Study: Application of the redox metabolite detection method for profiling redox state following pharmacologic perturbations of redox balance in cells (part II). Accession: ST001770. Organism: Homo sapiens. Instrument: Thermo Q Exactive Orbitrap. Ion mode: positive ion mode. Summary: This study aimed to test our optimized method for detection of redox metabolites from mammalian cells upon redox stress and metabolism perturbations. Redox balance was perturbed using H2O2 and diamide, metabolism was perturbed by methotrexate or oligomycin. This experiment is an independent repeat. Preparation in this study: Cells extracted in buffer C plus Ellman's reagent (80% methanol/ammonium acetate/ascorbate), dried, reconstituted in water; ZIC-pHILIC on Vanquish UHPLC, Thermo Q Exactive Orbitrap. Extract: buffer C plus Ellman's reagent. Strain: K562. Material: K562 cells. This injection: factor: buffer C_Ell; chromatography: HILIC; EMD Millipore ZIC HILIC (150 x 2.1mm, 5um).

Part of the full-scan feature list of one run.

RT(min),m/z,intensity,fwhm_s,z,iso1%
18.95,509.348,1.5e5,9,-,-
18.95,70.754,1.4e5,13,-,-
18.95,73.196,1.4e5,13,-,-
18.95,317.191,1.3e5,21,-,-
18.95,859.709,1.1e5,13,-,-
18.95,75.200,1.1e5,11,-,-
18.95,84.963,1.1e5,23,-,-
18.95,77.642,1.0e5,9,-,-
18.95,562.328,1.0e5,9,-,-
18.95,72.757,6.9e4,11,-,-
18.95,77.641,6.7e4,15,-,-
18.95,80.084,6.3e4,11,-,-
18.98,760.791,9.8e5,19,-,-
18.98,499.827,9.0e5,17,-,-
18.98,539.846,8.9e5,17,1,10
18.98,561.827,8.5e5,19,-,-
18.98,519.838,8.3e5,15,-,-
18.98,623.827,8.0e5,17,-,-
18.98,906.774,7.8e5,21,1,17
18.98,696.819,7.6e5,17,-,-
18.98,212.935,7.5e5,23,-,-
18.98,360.877,7.2e5,13,-,-
18.98,707.809,6.3e5,19,-,-
18.98,583.809,6.2e5,17,-,-
18.98,413.859,6.0e5,17,-,-
18.98,603.819,6.0e5,19,-,-
18.98,685.827,5.8e5,17,-,-
18.98,780.801,5.6e5,17,-,-
18.98,687.800,5.2e5,21,-,-
18.98,455.863,5.2e5,19,-,-
18.98,667.791,5.0e5,21,-,-
18.98,528.855,5.0e5,19,-,-
18.98,740.783,4.9e5,17,-,-
18.98,477.845,4.8e5,19,-,-
18.98,559.854,4.0e5,17,-,-
18.98,625.785,4.0e5,15,-,-
18.98,791.792,3.9e5,26,-,-
18.98,751.772,3.8e5,21,-,-
18.98,954.683,3.4e5,21,-,-
18.98,824.765,3.3e5,19,-,-
18.98,811.801,3.3e5,13,-,-
18.98,590.855,3.2e5,13,-,-
18.98,864.782,3.1e5,23,-,-
18.98,694.845,3.0e5,21,-,-
18.98,917.764,3.0e5,17,-,-
18.98,517.864,2.7e5,17,-,-
18.98,968.774,2.6e5,17,-,-
18.98,910.720,2.5e5,19,-,-
18.98,447.347,2.3e5,19,-,-
18.98,948.762,2.2e5,19,-,-
18.98,939.745,2.1e5,17,-,-
18.98,990.754,2.1e5,13,-,-
18.98,647.781,1.8e5,9,-,-
18.98,602.347,1.6e5,13,-,-
18.98,102.974,1.6e5,15,-,-
18.98,970.746,1.6e5,11,-,-
18.98,846.744,1.5e5,17,-,-
18.98,708.311,1.3e5,13,-,-
18.98,657.301,1.0e5,13,-,-
18.98,761.293,9.8e4,15,-,-
18.98,504.848,9.5e4,9,-,-
18.98,298.921,9.0e4,15,-,-
18.98,84.081,8.4e4,9,-,-
18.98,75.199,8.1e4,9,-,-
18.98,80.085,6.8e4,11,-,-
19.02,612.836,7.2e5,17,-,-
19.02,643.836,6.9e5,15,-,-
19.02,749.800,6.7e5,17,-,-
19.02,601.846,6.1e5,19,-,-
19.02,813.774,5.6e5,19,-,-
19.02,729.791,5.3e5,17,-,-
19.02,488.838,4.9e5,19,-,-
19.02,656.800,4.4e5,23,-,-
19.02,234.907,3.9e5,21,-,-
19.02,950.737,3.6e5,17,-,-
19.02,274.897,3.4e5,21,-,-
19.02,848.717,3.1e5,21,-,-
19.02,610.863,2.9e5,21,-,-
19.02,128.961,2.7e5,23,-,-
19.02,371.881,2.7e5,15,-,-
19.02,795.735,2.6e5,11,-,-
19.02,853.790,2.5e5,19,-,-
19.02,908.743,2.4e5,15,-,-
19.02,783.775,1.9e5,17,1,46
19.02,170.950,1.8e5,26,-,-
19.02,624.329,1.8e5,9,-,-
19.02,781.301,1.6e5,11,-,-
19.02,593.329,1.5e5,17,-,-
19.02,678.812,1.0e5,11,-,-
19.02,72.758,1.0e5,11,-,-
19.05,342.885,6.3e5,23,-,-
19.05,771.782,5.2e5,19,-,-
19.05,711.753,2.9e5,21,-,-
19.05,678.770,2.5e5,26,-,-
19.05,959.754,2.1e5,11,-,-
19.05,773.754,1.9e5,11,-,-
19.05,890.707,1.6e5,15,-,-
19.05,822.740,1.3e5,19,-,-
19.05,226.904,1.2e5,26,-,-
19.05,128.754,1.2e5,13,-,-
